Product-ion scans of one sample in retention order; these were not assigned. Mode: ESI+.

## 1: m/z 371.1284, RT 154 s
148.0757 13
166.0864 100
167.0898 10
228.0327 2
273.1595 4
291.1698 10
292.1730 2

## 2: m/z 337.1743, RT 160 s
124.0756 10
136.0757 10
164.0706 100
165.0741 11
182.0812 93
183.0845 11
193.1220 3

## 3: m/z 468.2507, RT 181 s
70.0654 3
81.0700 4
84.0807 3
86.0964 5
93.0697 3
100.1119 4
110.0710 3
114.0912 4
120.0806 2
133.1013 2
156.0771 3
180.1014 3
182.1537 2
210.1490 5
271.1436 4
285.1590 16
343.1653 19
344.1729 100
345.1765 25
468.2489 36

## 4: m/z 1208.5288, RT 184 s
126.0219 27
159.1170 5
199.1481 5
208.0637 11
209.1323 13
211.1478 3
213.1638 6
227.1432 14
227.1781 4
241.1952 3
319.2413 22
320.2448 4
337.2520 45
338.2556 9
462.2670 100
463.2700 22
480.2775 26
481.2810 6
498.2879 19
499.2914 5
516.2978 6
533.3282 3

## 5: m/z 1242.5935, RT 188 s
86.0965 4
126.0223 31
133.1020 4
208.0631 4
209.1320 5
227.1427 5
227.1782 4
319.2422 22
337.2523 44
338.2564 6
462.2672 100
463.2721 17
480.2779 35
481.2824 4
498.2870 22
506.4007 4

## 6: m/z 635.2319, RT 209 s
86.0964 13
126.0219 7
148.0038 17
180.1005 5
250.1107 4
265.1938 6
283.2063 6
319.2419 5
375.2692 6
377.2840 5
393.2824 6
500.2833 5
502.2289 76
503.2345 25
518.2900 5
519.2997 5
520.2394 100
520.3074 6
521.2442 32
536.2310 16
538.2495 5
569.0755 4

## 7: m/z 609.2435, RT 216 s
124.0758 11
164.0710 3
180.1018 100
181.1053 14
182.0815 4
197.0814 5
303.1694 40
304.1726 9
393.2085 3
411.2195 9
429.2310 23
430.2356 6
447.2415 24
448.2456 4
484.2445 3
509.1891 4
527.1954 9
528.2033 5
545.2087 19
546.2120 4
563.2205 12
564.2245 3

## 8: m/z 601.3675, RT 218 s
70.0654 4
81.0702 4
84.0805 3
86.0966 6
91.9281 3
107.0859 5
121.1015 4
143.1072 3
148.0039 100
149.1333 3
159.1168 3
164.9204 6
210.1488 3
355.2639 3
465.2897 5
466.2810 3
467.2852 11
486.2642 50
504.2741 25
601.3712 48

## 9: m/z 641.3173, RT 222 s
86.0964 3
124.0758 15
162.0911 24
166.0863 11
180.1019 100
181.1051 11
206.0812 42
207.0829 3
208.0970 15
219.1130 9
224.0931 3
244.0959 3
280.1177 23
290.1005 3
293.1487 5
303.1691 32
304.1733 4
305.1121 4
306.0972 5
308.1129 15
398.2055 21
499.2150 3

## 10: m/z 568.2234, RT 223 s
81.0701 2
95.0855 2
105.0698 2
107.0854 2
393.2098 33
394.2129 10
411.2205 72
412.2239 19
429.2310 60
430.2337 16
447.2417 40
448.2450 13
465.2529 5
491.1778 8
509.1880 15
510.1895 5
527.1983 100
528.2012 30
545.2092 21
546.2103 7

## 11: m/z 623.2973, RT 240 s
140.0680 7
148.0757 100
164.0524 25
165.0611 9
166.0864 49
180.0477 7
208.0430 10
273.1589 59
289.1355 55
290.1375 7
291.1694 34
299.1387 21
301.0995 39
301.1538 30
305.1489 10
333.1258 8
374.1301 26
375.1349 8
468.2139 28
498.2091 33
499.2085 7
605.2976 7

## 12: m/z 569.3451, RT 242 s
58.0437 5
60.9235 6
75.0825 6
81.0704 9
93.0699 8
95.0854 8
105.1333 6
107.0856 12
109.1009 12
115.0536 6
121.1010 6
133.1012 8
135.1171 7
137.0964 13
145.1010 6
147.1170 10
161.0975 6
165.0911 10
247.1681 6
415.0798 6
564.1681 6
569.3456 100

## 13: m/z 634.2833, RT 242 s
56.9652 3
81.0700 3
107.0854 4
136.9217 9
148.0039 3
154.9322 37
172.9427 100
190.9531 62
195.9587 83
213.9694 51
395.2253 22
396.2294 9
413.2365 37
414.2400 11
431.2434 4
493.1935 22
494.1962 4
511.2011 12
529.2149 17
547.2231 10
588.2510 3
589.2591 3

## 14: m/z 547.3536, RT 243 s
74.0966 5
81.0700 4
119.0857 2
140.0682 100
141.0715 4
159.1170 4
161.1325 2
175.1485 3
203.1436 4
205.1581 3
355.2647 9
395.2948 6
397.3093 4
409.3104 4
415.3199 4
529.3467 5
530.3515 2

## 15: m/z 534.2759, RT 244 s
411.2202 5
429.2318 15
430.2335 4
447.2416 40
448.2452 11
465.2522 100
466.2554 27
483.2633 8
493.2466 15
494.2512 4
511.2577 14
512.2610 4

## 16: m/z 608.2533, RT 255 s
89.0597 10
95.8938 5
125.1038 5
133.0856 6
201.1254 5
276.0009 11
292.9651 5
451.2527 8
469.2628 68
470.2651 23
487.2723 100
488.2766 31
519.6538 6
567.2270 45
568.2319 8

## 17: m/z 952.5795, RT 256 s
97.1011 2
133.1013 2
159.1169 2
217.1582 3
229.1580 6
243.1745 6
269.1896 4
303.2310 3
353.2441 2
371.2585 2
377.2848 4
389.2689 6
395.2936 18
396.2964 5
413.3048 100
414.3086 23
431.3138 4
448.3430 5

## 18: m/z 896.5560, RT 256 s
135.1168 4
147.1167 5
161.1322 4
175.1479 5
181.1214 3
189.1633 5
195.1380 5
215.1796 5
243.2105 4
335.2362 5
339.2679 10
353.2479 10
357.2786 100
358.2820 23
371.2591 9
375.2883 7
389.2685 40
390.2715 10
392.3150 17
424.3057 12
463.2384 9
481.2449 4

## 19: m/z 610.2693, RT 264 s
81.0701 3
95.0509 3
101.0482 3
126.0223 3
272.3083 4
324.6622 4
335.2358 7
420.7639 4
453.2657 18
471.2780 100
472.2811 23
478.2609 6
489.2896 18
490.2935 6
561.8986 4
569.2443 56
570.2477 21
578.3884 4
587.2603 6

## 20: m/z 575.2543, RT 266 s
58.0391 4
81.0698 5
93.9821 5
94.9587 5
142.9386 100
215.9437 5
337.3948 5
455.3182 19
575.2556 9

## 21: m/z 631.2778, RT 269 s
79.8772 3
140.0681 15
173.1889 3
180.1024 5
184.1258 3
187.9673 4
224.0594 4
240.0530 5
304.7737 3
329.1174 21
347.1276 100
348.1298 7
359.1284 7
365.1390 17
387.9259 4
599.6225 4
631.2806 18

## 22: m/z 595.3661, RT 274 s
107.0858 3
124.0756 8
126.0221 14
146.0592 2
159.0918 7
180.1019 100
181.1054 15
188.0708 33
189.0749 2
205.0974 17
209.1326 9
213.1631 3
227.1425 3
303.1694 36
304.1737 7
319.2422 12
337.2514 18
462.2676 16
541.3423 4

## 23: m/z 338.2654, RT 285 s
53.9521 1
81.0699 2
95.0857 2
121.1009 2
135.1166 3
145.1015 2
147.1153 2
149.1337 1
159.1166 2
199.1485 2
209.1323 2
237.1635 2
309.2571 2
319.2422 4
338.2662 100

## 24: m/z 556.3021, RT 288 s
80.9479 2
81.0702 3
95.0853 3
97.1010 2
119.0860 2
121.1003 3
140.0681 12
142.9389 3
151.0113 18
168.0379 26
168.0755 2
201.1626 3
233.0426 2
329.8238 2
411.2503 100
412.2543 22
450.1755 2

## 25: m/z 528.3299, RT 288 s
74.0966 3
113.0710 6
119.0853 3
140.0681 100
141.0718 3
142.0266 16
187.1474 2
445.2253 7

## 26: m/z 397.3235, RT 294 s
69.0701 3
77.0086 2
80.9479 3
81.0702 5
91.9269 3
95.0853 5
97.1014 3
109.1010 3
121.1012 2
122.9367 2
283.9621 2
379.3139 100
380.3155 36
397.3235 33

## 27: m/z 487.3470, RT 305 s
69.0701 5
80.9479 7
81.0698 8
93.0701 7
95.0855 11
100.9366 5
105.0695 10
106.1436 5
107.0852 8
109.1014 16
119.0856 7
121.1013 7
133.1007 6
147.1170 5
161.1323 7
173.1340 6
175.1491 6
191.1792 6
219.1370 6
262.0017 5
264.2674 8
487.3480 100

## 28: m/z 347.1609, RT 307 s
80.9479 16
90.9767 15
91.0414 3
109.1012 5
121.0016 3
211.2063 5
347.1604 100

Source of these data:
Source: Mus musculus
MS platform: Q Exactive
Preparation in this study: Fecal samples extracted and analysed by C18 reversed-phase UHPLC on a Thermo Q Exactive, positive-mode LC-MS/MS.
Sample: material: feces; strain: C57BL/6N; medium: high-fat diet; method: C18 RP UHPLC, Q Exactive, positive mode; latitude and longitude as deposited: 42.06 N, 87.67 W; time: before sleep disruption; treatment: sleep disruption
Study: ONR MouseStudy
